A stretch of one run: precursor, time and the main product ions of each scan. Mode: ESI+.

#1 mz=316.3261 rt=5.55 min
peakList = [(149.060, 999), (105.032, 193), (150.064, 164), (106.089, 148), (111.118, 60), (88.075, 54), (263.138, 52), (180.135, 52), (88.968, 48), (98.987, 47), (242.866, 46), (146.996, 43), (298.346, 43), (179.080, 41), (297.118, 41), (173.132, 40), (86.107, 39), (207.110, 39), (279.238, 39), (139.121, 37), (151.062, 37), (233.145, 37), (81.051, 37), (122.900, 36), (148.141, 36), (105.004, 35), (201.171, 33), (147.068, 32), (273.825, 32), (291.781, 32), (296.162, 31), (113.129, 29), (208.058, 29), (115.038, 28), (304.852, 28), (167.107, 27)]

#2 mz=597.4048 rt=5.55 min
peakList = [(479.302, 999), (311.123, 741), (480.294, 422), (595.321, 381), (595.382, 348), (433.211, 258), (243.958, 242), (482.292, 237), (327.209, 221), (337.129, 213), (212.101, 205), (337.103, 201), (421.201, 201), (499.230, 201), (142.933, 197), (142.949, 197), (143.102, 197), (321.151, 197), (525.347, 197), (589.854, 197), (121.101, 192), (594.844, 192), (368.234, 188), (505.295, 188), (523.346, 188), (322.160, 184), (380.220, 184), (458.137, 184), (96.976, 180), (311.166, 180), (503.183, 176), (579.392, 176), (181.087, 172), (299.205, 172), (355.186, 172), (397.236, 172)]

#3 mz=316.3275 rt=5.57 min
peakList = [(149.060, 999), (105.034, 235), (150.065, 163), (302.835, 84), (298.304, 79), (97.099, 78), (276.179, 78), (149.093, 76), (109.002, 74), (281.253, 72), (106.037, 71), (190.162, 70), (305.078, 70), (106.086, 67), (88.076, 63), (299.208, 63), (308.669, 63), (268.249, 61), (151.066, 57), (261.141, 57), (175.110, 56), (232.935, 56), (237.212, 56), (125.141, 54), (147.078, 53), (206.157, 52), (314.313, 52), (171.079, 49), (253.251, 48), (149.983, 47), (314.761, 44), (279.234, 41), (298.243, 40), (254.157, 37), (277.161, 37), (275.139, 36)]

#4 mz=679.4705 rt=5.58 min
peakList = [(677.391, 999), (241.090, 839), (677.447, 826), (275.149, 733), (127.075, 706), (677.337, 693), (649.089, 680), (423.689, 666), (677.263, 666), (239.118, 653), (337.097, 653), (337.129, 653), (583.150, 639), (534.230, 626), (299.198, 613), (333.164, 613), (261.183, 599), (330.147, 599), (366.202, 586), (466.207, 586), (440.325, 573), (293.090, 560), (321.163, 560), (597.252, 560), (665.478, 560), (676.407, 560), (221.059, 546), (307.165, 533), (383.254, 533), (609.306, 533), (638.280, 533), (237.985, 519), (301.100, 519), (343.084, 519), (355.292, 519), (524.266, 519)]

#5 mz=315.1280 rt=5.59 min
peakList = [(149.061, 999), (149.083, 138), (106.089, 134), (150.064, 95), (105.031, 85), (268.259, 85), (313.317, 72), (88.079, 70), (277.284, 68), (189.130, 67), (100.120, 65), (116.079, 65), (216.895, 63), (99.118, 62), (187.073, 62), (269.181, 60), (182.116, 59), (313.231, 59), (97.099, 58), (305.157, 57), (313.119, 55), (295.244, 53), (155.099, 52), (106.035, 51), (86.105, 49), (211.155, 49), (236.028, 49), (241.084, 49), (290.925, 49), (296.288, 48), (113.095, 47), (183.183, 47), (197.239, 47), (299.253, 47), (270.262, 44), (315.124, 44)]

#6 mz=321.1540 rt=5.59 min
peakList = [(270.007, 999), (205.199, 799), (213.041, 799), (131.083, 716), (319.165, 666), (81.031, 616), (303.371, 583), (319.232, 549), (197.228, 533), (150.066, 216)]

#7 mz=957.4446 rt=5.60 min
peakList = [(367.190, 999), (786.346, 836), (811.362, 767), (613.275, 639), (261.131, 627), (585.264, 616), (611.257, 592), (126.102, 581), (569.245, 581), (622.403, 558), (673.184, 558), (913.586, 534), (222.083, 523), (831.701, 523), (498.052, 511), (217.109, 500), (243.126, 500), (367.161, 488), (403.206, 488), (321.157, 476), (441.196, 476), (825.530, 476), (610.303, 465), (639.295, 465), (227.126, 453), (491.505, 453), (653.349, 453), (955.375, 453), (888.166, 441), (321.123, 430), (465.272, 430), (645.277, 430), (856.474, 430), (345.153, 418), (742.342, 418), (439.211, 407)]

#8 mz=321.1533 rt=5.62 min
peakList = [(139.137, 999), (257.200, 892), (196.921, 874), (93.068, 838), (207.032, 820), (274.167, 749), (209.186, 714), (274.229, 714), (245.199, 696), (319.230, 696), (319.199, 624), (125.936, 589), (261.163, 553), (223.148, 535), (283.196, 357), (318.018, 357), (107.072, 196)]

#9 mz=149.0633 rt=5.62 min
peakList = [(105.032, 999), (132.005, 300), (76.024, 244)]

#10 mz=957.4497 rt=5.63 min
peakList = [(785.345, 999), (667.336, 920), (370.155, 904), (321.147, 888), (261.147, 872), (670.916, 856), (791.419, 856), (883.667, 856), (465.049, 808), (599.265, 808), (281.061, 792), (471.322, 777), (595.265, 777), (953.497, 777), (639.320, 761), (932.545, 761), (323.156, 745), (865.923, 745), (674.423, 730), (227.132, 714), (373.187, 714), (634.918, 714), (692.358, 714), (737.117, 714), (593.307, 697), (293.212, 682), (379.046, 682), (613.287, 682), (508.361, 666), (912.042, 666), (805.354, 650), (291.172, 634), (573.294, 634), (747.346, 634), (497.364, 618), (571.263, 618)]

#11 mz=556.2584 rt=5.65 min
peakList = [(556.255, 999), (553.372, 501), (241.171, 279), (545.235, 279), (129.073, 262), (149.030, 257), (400.655, 244), (479.297, 244), (554.286, 244), (487.195, 240), (173.091, 231), (129.051, 227), (553.753, 227), (286.226, 222), (459.325, 222), (149.835, 218), (173.077, 218), (429.225, 218), (537.264, 218), (273.193, 214), (275.099, 214), (361.124, 214), (375.211, 214), (115.115, 209), (191.143, 209), (359.245, 209), (155.072, 205), (285.233, 205), (415.239, 205), (440.238, 205), (247.093, 201), (111.051, 196), (453.331, 196), (523.352, 196), (156.079, 192), (474.246, 192)]

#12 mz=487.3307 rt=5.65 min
peakList = [(413.272, 999), (101.078, 969), (332.192, 880), (471.932, 850), (200.108, 820), (173.080, 776), (333.153, 776), (308.146, 746), (385.122, 746), (89.086, 731), (445.273, 731), (457.175, 731), (317.661, 716), (389.179, 716), (316.149, 701), (451.161, 686), (295.133, 671), (301.152, 671), (387.287, 671), (193.064, 656), (386.160, 656), (415.214, 656), (418.283, 656), (289.066, 641), (367.105, 641), (429.122, 641), (485.305, 641), (273.068, 626), (275.080, 626), (403.124, 626), (472.796, 626), (183.140, 611), (217.106, 597), (283.196, 582), (329.201, 582), (363.160, 567)]

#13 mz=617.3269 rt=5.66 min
peakList = [(155.073, 999), (173.081, 932), (129.053, 792), (217.106, 694), (417.215, 668), (201.111, 621), (111.042, 559), (202.115, 544), (311.139, 476), (183.101, 430), (175.074, 414), (337.116, 409), (345.160, 378), (545.254, 357), (535.234, 347), (78.073, 336), (174.098, 321), (374.222, 321), (227.137, 316), (546.274, 310), (127.078, 305), (258.110, 300), (306.135, 300), (594.350, 290), (373.174, 285), (125.867, 279), (511.744, 279), (156.097, 274), (245.141, 274), (590.280, 269), (355.160, 259), (182.973, 248), (241.075, 243), (467.226, 243), (615.397, 243), (228.131, 238)]

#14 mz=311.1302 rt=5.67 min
peakList = [(311.127, 999), (142.934, 275), (292.205, 178), (169.191, 164), (113.127, 151), (293.217, 141), (184.169, 137), (125.130, 131), (212.154, 131), (137.097, 127), (246.053, 127), (167.107, 124), (85.099, 121), (295.222, 121), (143.080, 117), (309.208, 114), (283.116, 111), (179.075, 107), (294.211, 107), (127.145, 97), (189.021, 80), (268.093, 57)]

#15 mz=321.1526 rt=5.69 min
peakList = [(319.289, 999), (257.194, 803), (215.200, 786), (125.943, 770), (97.101, 753), (185.126, 704), (151.108, 672), (284.103, 672), (202.176, 655), (107.082, 639), (319.229, 639), (135.121, 622), (253.039, 622), (162.900, 573), (255.074, 540), (208.118, 524), (319.172, 508), (255.207, 442), (285.107, 442), (254.252, 328), (318.703, 262)]

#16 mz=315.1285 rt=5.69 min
peakList = [(149.058, 999), (105.036, 175), (298.308, 155), (150.068, 140), (151.169, 128), (113.097, 116), (167.104, 112), (139.114, 110), (248.906, 110), (99.130, 108), (268.259, 98), (127.113, 96), (141.086, 96), (84.083, 94), (97.118, 92), (153.097, 92), (135.049, 90), (135.109, 90), (215.051, 90), (221.136, 90), (271.198, 90), (129.046, 86), (243.213, 86), (263.244, 86), (123.127, 84), (156.890, 82), (163.115, 82), (203.102, 80), (276.208, 80), (243.015, 78), (264.245, 76), (88.079, 74), (208.181, 74), (295.183, 74), (313.119, 74), (313.224, 74)]

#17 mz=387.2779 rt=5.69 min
peakList = [(273.206, 999), (243.129, 982), (127.111, 930), (198.192, 913), (356.209, 913), (227.126, 896), (171.118, 878), (355.197, 878), (211.025, 861), (363.164, 861), (369.707, 844), (380.224, 844), (95.087, 827), (97.101, 827), (123.081, 827), (317.288, 827), (344.153, 810), (324.187, 793), (385.289, 776), (345.202, 758), (163.143, 741), (228.140, 741), (343.242, 724), (274.124, 706), (345.175, 706), (352.324, 689), (215.121, 672), (351.932, 672), (359.233, 672), (201.144, 654), (245.040, 654), (324.262, 654), (279.231, 637), (345.120, 637), (347.162, 637), (359.131, 637)]

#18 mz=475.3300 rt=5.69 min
peakList = [(475.324, 999), (410.176, 111), (333.134, 98), (298.150, 94), (405.165, 90), (357.250, 87), (348.030, 82), (115.087, 78), (259.005, 78), (397.136, 78), (155.095, 75), (290.728, 75), (428.182, 75), (333.163, 74), (158.090, 72), (353.173, 71), (310.065, 69), (374.195, 68), (390.753, 68), (424.172, 68), (459.294, 65), (91.057, 64), (473.196, 64), (323.142, 62), (336.172, 62), (185.080, 61), (369.153, 61), (405.205, 59), (425.164, 59), (305.064, 58), (328.130, 58), (351.130, 58), (473.295, 58), (473.330, 58), (279.191, 56), (282.771, 56)]

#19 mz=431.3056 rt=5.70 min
peakList = [(429.216, 999), (183.104, 688), (283.139, 556), (297.141, 547), (373.107, 537), (367.207, 518), (417.214, 518), (356.213, 490), (307.130, 481), (321.146, 481), (407.715, 471), (407.209, 462), (187.092, 452), (379.297, 443), (412.273, 443), (295.146, 424), (390.133, 415), (133.057, 405), (258.180, 396), (428.027, 396), (330.266, 387), (147.123, 377), (236.989, 377), (428.187, 377), (329.132, 368), (389.183, 368), (246.062, 358), (429.155, 358), (174.085, 339), (331.152, 339), (277.022, 330), (189.050, 320), (226.940, 311), (264.022, 311), (289.160, 302), (410.160, 302)]

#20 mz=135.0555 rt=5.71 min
peakList = [(135.052, 999), (134.345, 224), (134.834, 147), (135.111, 84)]

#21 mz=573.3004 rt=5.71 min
peakList = [(573.292, 999), (173.083, 350), (201.109, 337), (201.112, 248), (555.292, 234), (111.043, 210), (160.112, 178), (228.113, 170), (129.054, 154), (521.315, 148), (570.293, 145), (165.131, 140), (181.156, 140), (184.112, 140), (189.111, 137), (255.147, 137), (313.294, 137), (337.117, 137), (246.162, 135), (462.244, 135), (190.074, 132), (247.133, 129), (193.083, 127), (172.118, 124), (480.288, 124), (147.061, 121), (373.185, 121), (227.123, 118), (295.966, 118), (174.084, 116), (359.158, 116), (426.214, 116), (566.221, 113), (247.099, 110), (570.730, 110), (139.072, 108)]

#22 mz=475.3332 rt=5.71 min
peakList = [(351.121, 999), (400.253, 885), (405.162, 860), (423.167, 834), (175.089, 708), (202.131, 683), (331.242, 683), (384.165, 645), (417.945, 632), (153.193, 620), (405.190, 620), (410.167, 620), (391.135, 607), (429.192, 594), (460.296, 594), (313.210, 582), (212.174, 569), (456.244, 569), (141.136, 556), (193.105, 544), (430.193, 544), (369.125, 531), (406.176, 531), (321.140, 519), (387.151, 519), (473.228, 519), (226.225, 506), (269.733, 506), (285.207, 506), (389.143, 506), (408.944, 506), (411.232, 493), (134.105, 481), (379.255, 481), (390.152, 481), (473.306, 481)]

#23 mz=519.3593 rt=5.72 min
peakList = [(517.395, 999), (517.297, 833), (517.335, 777), (329.146, 744), (498.474, 744), (314.186, 677), (450.223, 655), (508.226, 633), (505.741, 622), (248.830, 588), (369.142, 577), (499.275, 544), (213.930, 511), (117.095, 500), (204.908, 500), (306.096, 488), (414.258, 488), (328.115, 466), (453.737, 466), (340.349, 455), (481.330, 455), (186.104, 444), (322.156, 444), (413.230, 444), (444.273, 444), (465.370, 444), (467.341, 444), (492.723, 444), (317.887, 433), (175.110, 422), (388.296, 422), (500.482, 422), (238.218, 411), (350.207, 411), (467.664, 411), (276.212, 389)]

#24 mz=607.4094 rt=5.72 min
peakList = [(607.403, 999), (605.383, 160), (321.141, 93), (605.463, 88), (241.164, 86), (603.757, 86), (429.208, 84), (355.286, 75), (251.082, 74), (144.083, 73), (542.744, 73), (306.002, 71), (367.192, 70), (172.107, 69), (542.596, 69), (217.115, 67), (267.146, 67), (525.250, 67), (433.181, 64), (495.140, 64), (307.036, 63), (211.095, 62), (214.999, 62), (261.154, 62), (345.164, 62), (371.173, 62), (571.305, 62), (311.123, 60), (434.212, 58), (439.094, 58), (117.097, 56), (356.168, 56), (416.187, 56), (436.506, 56), (563.313, 55), (173.079, 53)]

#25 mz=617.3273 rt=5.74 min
peakList = [(173.079, 999), (201.113, 575), (155.069, 449), (129.056, 424), (357.148, 379), (147.860, 373), (417.211, 363), (373.178, 343), (111.050, 328), (217.111, 293), (411.337, 282), (247.149, 278), (607.731, 272), (175.076, 267), (143.119, 262), (465.795, 262), (471.313, 262), (614.594, 262), (331.206, 257), (374.196, 257), (181.036, 252), (255.161, 247), (399.155, 242), (544.274, 242), (563.263, 242), (97.065, 237), (325.136, 237), (460.224, 237), (487.049, 237), (613.928, 237), (155.109, 232), (200.101, 232), (239.198, 232), (346.151, 232), (355.174, 227), (428.265, 227)]

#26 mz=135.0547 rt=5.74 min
peakList = [(135.055, 999), (106.137, 213)]

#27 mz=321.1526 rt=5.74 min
peakList = [(215.121, 999), (185.142, 983), (117.095, 799), (212.130, 799), (277.174, 769), (236.163, 707), (297.179, 692), (299.150, 692), (249.163, 676), (274.107, 646), (125.096, 615), (303.267, 615), (245.037, 584), (276.076, 569), (99.114, 538), (217.129, 477), (245.074, 477), (238.245, 461), (319.183, 461), (263.076, 430), (301.203, 369), (241.099, 277), (318.767, 246), (221.124, 231), (147.114, 215)]

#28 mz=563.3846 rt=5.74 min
peakList = [(337.096, 999), (167.073, 639), (173.103, 609), (561.320, 609), (248.106, 599), (155.072, 579), (540.000, 579), (545.332, 579), (173.079, 569), (359.667, 569), (561.353, 549), (346.151, 539), (448.756, 519), (561.188, 519), (249.059, 509), (425.697, 509), (463.245, 509), (291.155, 500), (359.180, 500), (395.220, 500), (502.161, 489), (164.115, 479), (246.187, 479), (361.203, 479), (414.201, 479), (560.816, 479), (167.027, 470), (251.151, 470), (404.181, 470), (424.168, 470), (368.130, 459), (379.196, 459), (478.268, 459), (495.229, 459), (259.171, 449), (345.179, 449)]

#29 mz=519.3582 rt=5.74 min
peakList = [(406.196, 999), (517.292, 890), (348.716, 854), (517.325, 722), (498.793, 662), (200.095, 650), (104.103, 638), (143.113, 614), (177.124, 602), (363.672, 602), (471.227, 590), (334.097, 577), (498.287, 577), (509.922, 577), (517.378, 577), (323.049, 566), (99.040, 554), (323.102, 554), (296.712, 542), (407.269, 542), (129.055, 530), (309.253, 530), (183.964, 517), (311.197, 505), (477.716, 505), (137.130, 493), (455.309, 493), (514.734, 481), (189.111, 469), (513.260, 469), (167.096, 457), (184.079, 457), (227.129, 457), (303.170, 457), (311.137, 457), (406.679, 457)]

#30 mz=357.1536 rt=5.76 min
peakList = [(355.153, 999), (355.278, 239), (211.126, 175), (133.087, 172), (314.187, 145), (340.278, 145), (107.082, 140), (254.080, 140), (281.264, 140), (321.278, 129), (121.057, 126), (142.937, 124), (303.204, 124), (338.337, 121), (227.218, 118), (337.248, 118), (317.153, 113), (144.929, 110), (299.989, 110), (91.051, 105), (342.163, 105), (100.072, 102), (296.223, 102), (299.139, 102), (265.072, 91), (307.290, 91), (315.198, 91), (337.116, 91), (226.218, 89), (315.127, 86), (334.136, 86), (106.033, 81), (203.034, 81), (332.245, 81)]

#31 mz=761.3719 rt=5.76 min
peakList = [(173.079, 999), (389.169, 541), (155.073, 426), (345.159, 403), (759.447, 296), (399.185, 253), (546.265, 237), (759.303, 233), (452.728, 221), (346.155, 217), (417.213, 213), (129.060, 197), (355.180, 197), (156.074, 194), (201.162, 194), (227.123, 190), (217.101, 186), (162.073, 182), (199.123, 182), (612.322, 182), (716.173, 182), (571.271, 178), (745.457, 178), (175.081, 174), (275.224, 174), (360.221, 174), (649.276, 174), (292.215, 170), (368.196, 170), (471.235, 170), (597.367, 170), (701.386, 170), (149.096, 166), (467.315, 166), (493.243, 166), (240.232, 162)]

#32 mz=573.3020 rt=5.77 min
peakList = [(173.077, 999), (373.184, 849), (313.271, 724), (571.348, 666), (314.278, 599), (354.694, 516), (500.731, 516), (570.342, 508), (500.208, 500), (558.444, 500), (200.168, 458), (201.135, 450), (374.182, 450), (237.141, 441), (129.054, 433), (399.230, 433), (147.075, 417), (341.101, 417), (169.193, 408), (246.183, 408), (424.208, 408), (546.484, 408), (403.769, 400), (295.210, 391), (370.162, 391), (221.082, 383), (268.916, 383), (345.145, 383), (422.167, 383), (553.198, 383), (315.265, 375), (245.131, 366), (246.140, 366), (257.050, 366), (431.472, 366), (431.700, 366)]

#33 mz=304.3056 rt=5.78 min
peakList = [(212.235, 999), (199.173, 627), (91.057, 617), (175.079, 558), (89.060, 539), (126.947, 500), (223.110, 441), (113.059, 431), (218.206, 421), (239.201, 421), (257.736, 421), (173.085, 411), (242.231, 382), (240.233, 333), (241.214, 333), (85.095, 323), (245.152, 323), (261.977, 313), (214.934, 284), (302.198, 284), (213.241, 264), (213.267, 264), (272.063, 59)]

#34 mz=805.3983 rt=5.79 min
peakList = [(217.106, 999), (803.520, 692), (155.073, 615), (389.185, 598), (433.210, 563), (173.081, 546), (801.498, 546), (269.152, 538), (637.225, 461), (397.231, 444), (474.722, 444), (589.940, 444), (183.099, 401), (472.272, 393), (202.123, 384), (589.298, 384), (553.045, 376), (583.303, 376), (683.101, 376), (802.467, 376), (345.162, 367), (403.234, 359), (414.691, 359), (436.245, 359), (493.328, 350), (589.259, 350), (730.389, 350), (785.255, 350), (645.323, 341), (346.153, 333), (636.362, 333), (653.283, 333), (175.076, 325), (489.308, 325), (801.881, 325), (101.061, 316)]

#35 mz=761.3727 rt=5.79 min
peakList = [(173.079, 999), (155.067, 326), (345.158, 311), (227.131, 263), (389.175, 245), (97.069, 234), (373.180, 230), (346.174, 227), (701.424, 220), (135.102, 209), (111.043, 205), (161.022, 205), (263.150, 201), (759.367, 198), (171.097, 187), (232.146, 183), (692.290, 183), (321.172, 179), (327.133, 179), (629.323, 179), (621.332, 172), (672.962, 172), (699.274, 172), (307.144, 168), (500.176, 168), (695.406, 168), (315.223, 165), (701.255, 165), (223.139, 161), (228.128, 161), (380.208, 161), (538.232, 161), (544.265, 161), (592.367, 161), (678.172, 161), (757.513, 161)]

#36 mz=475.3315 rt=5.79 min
peakList = [(405.157, 999), (351.131, 740), (428.185, 682), (429.173, 635), (423.171, 605), (369.138, 511), (387.148, 452), (446.198, 411), (209.109, 382), (397.179, 382), (406.161, 382), (320.153, 370), (351.015, 364), (428.269, 359), (205.139, 335), (407.157, 323), (119.922, 317), (129.057, 305), (382.184, 305), (126.095, 294), (411.179, 288), (367.141, 282), (472.281, 276), (222.997, 264), (386.152, 264), (258.987, 259), (293.059, 259), (473.344, 259), (244.144, 253), (354.260, 253), (178.987, 247), (240.988, 247), (262.985, 247), (362.266, 247), (387.231, 247), (222.974, 241)]

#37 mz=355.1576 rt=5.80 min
peakList = [(355.153, 999), (142.937, 202), (313.187, 189), (331.201, 189), (96.090, 154), (109.100, 146), (338.369, 144), (159.025, 138), (171.014, 138), (195.100, 138), (236.940, 135), (253.147, 135), (188.100, 133), (197.041, 133), (332.239, 133), (206.097, 130), (140.115, 128), (213.055, 128), (315.301, 128), (289.134, 125), (335.192, 122), (291.193, 120), (353.283, 117), (191.181, 114), (115.077, 112), (275.192, 112), (227.132, 109), (203.031, 106), (333.127, 106), (339.346, 106), (348.260, 106), (92.057, 101), (161.130, 101), (338.333, 101), (111.078, 98), (337.212, 98)]

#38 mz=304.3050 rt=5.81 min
peakList = [(212.241, 999), (87.028, 616), (91.054, 565), (92.061, 525), (147.119, 505), (220.085, 494), (302.171, 494), (97.107, 484), (215.072, 474), (248.091, 474), (103.036, 444), (96.053, 414), (283.189, 414), (109.100, 394), (302.146, 383), (206.149, 373), (175.147, 363), (242.101, 363), (287.203, 353), (125.130, 343), (229.090, 333), (295.143, 333), (165.131, 323), (257.070, 262), (272.231, 262), (280.152, 252), (302.734, 141)]

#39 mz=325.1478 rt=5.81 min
peakList = [(325.144, 999), (323.146, 555), (285.278, 479), (262.902, 402), (203.105, 381), (121.101, 368), (137.004, 326), (307.214, 326), (161.128, 319), (123.076, 305), (181.089, 291), (242.188, 257), (289.181, 250), (189.160, 229), (323.171, 215), (127.106, 208), (290.234, 194), (142.935, 153), (244.950, 111)]

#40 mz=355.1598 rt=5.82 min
peakList = [(331.198, 999), (313.181, 783), (338.337, 713), (142.937, 528), (351.146, 439), (315.197, 414), (159.120, 382), (299.147, 382), (142.964, 363), (143.061, 331), (123.125, 325), (161.141, 325), (185.120, 325), (271.215, 318), (353.228, 318), (90.981, 312), (114.087, 312), (225.167, 299), (205.068, 293), (109.100, 287), (183.048, 287), (332.308, 287), (282.280, 280), (349.215, 280), (141.091, 274), (213.785, 274), (346.688, 274), (189.127, 267), (127.097, 261), (267.770, 261), (115.096, 255), (208.971, 255), (314.175, 255), (111.080, 248), (143.861, 248), (243.139, 248)]

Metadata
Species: Homo sapiens
Mass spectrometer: maXis
Sample: method: C18 reverse phase, ESI positive, maXis; extract: ethanol-water (1:1); material: swab of mobile phone surface
Project: Trace detection of skin molecules on objects Volunteers 12-39 MS/MS Data
Keywords: Skin, Phone, traces.
